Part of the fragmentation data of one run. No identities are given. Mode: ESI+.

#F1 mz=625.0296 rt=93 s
# m/z 相対強度
393.9705 2
455.9877 2
475.9938 3
477.9882 4
540.0052 12
558.0161 4
622.0292 100
623.0331 18

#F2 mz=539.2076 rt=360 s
# m/z 相対強度
104.1054 22
124.9969 10
184.0720 100
185.0773 5
195.0603 6
237.1027 6
281.0987 7
367.1411 5
524.3135 7
539.2106 19

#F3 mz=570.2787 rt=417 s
# m/z 相対強度
124.9373 12
181.0861 7
226.9476 7
234.9916 5
341.2964 6
399.1694 5
465.2345 100
466.2404 27
483.2458 93
484.2488 28
485.2638 10
570.2743 13

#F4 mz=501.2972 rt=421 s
# m/z 相対強度
120.9644 10
176.9918 3
195.0008 12
341.3048 37
342.3062 5
381.2931 4
443.2534 11
444.2592 2
461.2625 100
462.2681 14
477.2303 2

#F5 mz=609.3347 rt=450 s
# m/z 相対強度
197.0778 5
200.9515 12
210.0869 3
437.1942 3
607.3240 11
609.3375 100

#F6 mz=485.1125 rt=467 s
# m/z 相対強度
181.0858 2
301.0622 2
341.3054 2
485.1112 100

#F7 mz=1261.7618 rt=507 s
# m/z 相対強度
126.0537 3
138.0531 4
144.0640 3
168.0638 3
186.0749 25
187.0792 2
204.0857 52
205.0888 3
366.1389 100
367.1427 16
368.1444 2
554.5114 3
572.5257 5

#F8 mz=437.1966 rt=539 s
# m/z 相対強度
109.0624 4
123.0425 10
163.0676 5
177.0882 5
181.0831 10
184.8876 9
193.0829 6
209.0763 7
221.0798 4
221.1166 5
235.1287 5
237.1110 13
249.1065 5
251.1210 5
265.1031 7
303.1140 4
307.1122 4
307.1492 5
309.1678 4
435.1646 4
435.2081 6
437.1939 100

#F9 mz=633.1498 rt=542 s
# m/z 相対強度
90.9743 2
128.9509 1
158.9672 2
181.0836 1
192.0751 1
225.0652 1
226.8749 1
226.9496 5
227.9580 1
285.0103 1
294.8668 1
301.0615 1
356.0741 1
357.0676 2
631.4310 1
633.1501 100

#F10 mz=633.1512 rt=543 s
# m/z 相対強度
90.9767 5
123.0401 3
158.9633 8
200.9517 2
218.9154 2
226.8757 2
226.9505 10
294.8595 4
633.1503 100

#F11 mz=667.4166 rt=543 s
# m/z 相対強度
90.9748 6
123.0396 5
165.0536 4
189.0506 4
200.9528 9
216.9212 5
223.0934 5
242.8414 4
279.1222 5
351.1772 4
355.2547 32
356.2601 8
377.2051 4
599.4265 100
600.4301 53
601.4407 9
621.4100 25
622.4202 7
623.4117 4
665.3472 3
665.4712 4

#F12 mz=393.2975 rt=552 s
# m/z 相対強度
90.9753 6
123.0401 5
184.8901 4
209.0762 3
281.1707 8
391.1884 3
393.2971 100

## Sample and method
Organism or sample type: Mus musculus
MS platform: maXis
Preparation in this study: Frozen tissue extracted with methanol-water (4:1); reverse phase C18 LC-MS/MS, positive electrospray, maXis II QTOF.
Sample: latitude and longitude as deposited: 32.88 N, 117.23 W; sex: male; treatment: gavage of labeled Phe-CA; medium: normal chow; material: small intestine; extract: methanol-water (4:1); method: C18 reverse phase, ESI positive, maXis II
Study: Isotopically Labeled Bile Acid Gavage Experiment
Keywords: bile acids, stable isotope labeling
